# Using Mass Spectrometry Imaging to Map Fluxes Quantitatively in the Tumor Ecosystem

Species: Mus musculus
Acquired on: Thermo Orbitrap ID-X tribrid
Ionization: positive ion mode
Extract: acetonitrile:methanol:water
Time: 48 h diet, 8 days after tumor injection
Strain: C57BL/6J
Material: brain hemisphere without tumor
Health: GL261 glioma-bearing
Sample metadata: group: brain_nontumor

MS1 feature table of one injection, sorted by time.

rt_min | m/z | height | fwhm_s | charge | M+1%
7.41 | 383.116 | 4.5e4 | 13 | 1 | 19
7.41 | 446.164 | 4.2e4 | 7 | - | -
7.41 | 445.161 | 3.7e4 | 7 | - | -
7.41 | 447.167 | 3.4e4 | 11 | 1 | 47
7.41 | 442.151 | 3.3e4 | 11 | - | -
7.41 | 108.084 | 3.3e4 | 21 | - | -
7.41 | 444.157 | 2.9e4 | 9 | - | -
7.41 | 80.049 | 2.5e4 | 39 | - | -
7.41 | 443.154 | 2.3e4 | 9 | - | -
7.41 | 190.107 | 2.1e4 | 28 | - | -
7.41 | 788.617 | 1.9e4 | 18 | - | -
7.41 | 441.147 | 1.9e4 | 7 | - | -
7.41 | 138.091 | 1.8e4 | 7 | - | -
7.41 | 93.040 | 1.7e4 | 26 | - | -
7.41 | 762.600 | 1.6e4 | 18 | 1 | 52
7.41 | 209.073 | 1.4e4 | 9 | - | -
7.41 | 440.144 | 1.3e4 | 7 | - | -
7.41 | 220.004 | 1.2e4 | 11 | - | -
7.41 | 86.060 | 1.1e4 | 17 | - | -
7.41 | 87.054 | 1.1e4 | 13 | - | -
7.41 | 176.962 | 1.1e4 | 11 | - | -
7.41 | 289.039 | 9.0e3 | 7 | - | -
7.41 | 278.910 | 7.4e3 | 17 | - | -
7.41 | 138.058 | 7.3e3 | 11 | - | -
7.41 | 89.060 | 7.2e3 | 9 | - | -
7.41 | 437.134 | 6.5e3 | 7 | - | -
7.41 | 80.045 | 5.9e3 | 47 | - | -
7.41 | 198.124 | 4.9e3 | 49 | - | -
7.41 | 186.080 | 3.6e3 | 9 | - | -
7.41 | 151.061 | 3.5e3 | 33 | - | -
7.41 | 206.055 | 2.7e3 | 15 | - | -
7.44 | 102.127 | 3.9e4 | 6 | - | -
7.44 | 314.111 | 2.8e4 | 17 | - | -
7.44 | 93.045 | 1.7e4 | 13 | - | -
7.44 | 170.092 | 1.1e4 | 15 | - | -
7.44 | 281.030 | 8.8e3 | 9 | - | -
7.44 | 321.952 | 8.5e3 | 19 | - | -
7.44 | 219.026 | 7.2e3 | 9 | - | -
7.44 | 389.136 | 7.1e3 | 9 | - | -
7.44 | 142.948 | 6.2e3 | 9 | - | -
7.44 | 213.073 | 5.6e3 | 7 | - | -
7.44 | 72.081 | 5.5e3 | 22 | - | -
7.44 | 277.053 | 5.4e3 | 7 | - | -
7.44 | 380.858 | 4.7e3 | 15 | - | -
7.47 | 262.051 | 4.6e4 | 30 | - | -
7.47 | 311.101 | 2.7e4 | 19 | - | -
7.47 | 110.070 | 2.2e4 | 15 | - | -
7.47 | 455.095 | 1.9e4 | 9 | - | -
7.47 | 562.155 | 1.4e4 | 11 | - | -
7.47 | 332.086 | 1.4e4 | 9 | - | -
7.47 | 333.089 | 1.2e4 | 11 | - | -
7.47 | 285.121 | 1.2e4 | 19 | - | -
7.47 | 453.088 | 1.1e4 | 8 | - | -
7.47 | 132.102 | 9.4e3 | 11 | - | -
7.47 | 116.071 | 8.6e3 | 11 | - | -
7.47 | 588.087 | 8.5e3 | 9 | - | -
7.47 | 316.904 | 7.4e3 | 20 | - | -
7.47 | 130.086 | 7.1e3 | 73 | - | -
7.47 | 191.066 | 6.6e3 | 9 | - | -
7.47 | 120.081 | 4.0e3 | 17 | - | -
7.50 | 112.051 | 3.2e4 | 22 | - | -
7.50 | 346.041 | 2.4e4 | 11 | - | -
7.50 | 456.098 | 1.8e4 | 9 | - | -
7.50 | 454.091 | 1.3e4 | 9 | - | -
7.50 | 469.050 | 1.2e4 | 8 | - | -
7.50 | 331.083 | 1.1e4 | 13 | - | -
7.50 | 198.953 | 8.4e3 | 17 | - | -
7.50 | 300.892 | 8.0e3 | 13 | - | -
7.50 | 329.157 | 6.5e3 | 9 | - | -
7.50 | 330.079 | 6.4e3 | 7 | - | -
7.50 | 452.084 | 6.0e3 | 8 | - | -
7.50 | 160.097 | 5.5e3 | 25 | - | -
7.50 | 338.886 | 4.9e3 | 19 | - | -
7.50 | 356.887 | 3.8e3 | 11 | - | -
7.53 | 133.060 | 3.2e4 | 10 | - | -
7.53 | 138.091 | 1.9e4 | 17 | - | -
7.53 | 90.073 | 1.2e4 | 19 | - | -
7.53 | 89.070 | 1.1e4 | 19 | - | -
7.53 | 148.080 | 8.5e3 | 17 | - | -
7.53 | 88.076 | 6.9e3 | 15 | - | -
7.53 | 126.091 | 4.1e3 | 17 | - | -
7.53 | 254.939 | 4.1e3 | 17 | - | -
7.53 | 116.037 | 2.6e3 | 11 | - | -
7.56 | 399.145 | 5.1e4 | 13 | 1 | 25
7.56 | 404.161 | 2.5e4 | 15 | - | -
7.56 | 84.081 | 1.6e4 | 10 | - | -
7.56 | 203.086 | 1.5e4 | 93 | - | -
7.56 | 405.165 | 1.2e4 | 11 | - | -
7.56 | 131.118 | 7.8e3 | 27 | - | -
7.56 | 89.060 | 7.8e3 | 8 | - | -
7.56 | 124.087 | 7.5e3 | 43 | - | -
7.56 | 262.140 | 6.6e3 | 15 | - | -
7.56 | 403.158 | 6.5e3 | 10 | - | -
7.56 | 125.107 | 5.0e3 | 62 | - | -
7.56 | 407.171 | 4.4e3 | 8 | - | -
7.56 | 243.026 | 4.1e3 | 11 | - | -
7.56 | 185.990 | 3.9e3 | 8 | - | -
7.60 | 127.073 | 3.7e4 | 138 | - | -
7.60 | 93.045 | 1.8e4 | 13 | - | -
7.60 | 245.027 | 1.7e4 | 11 | - | -
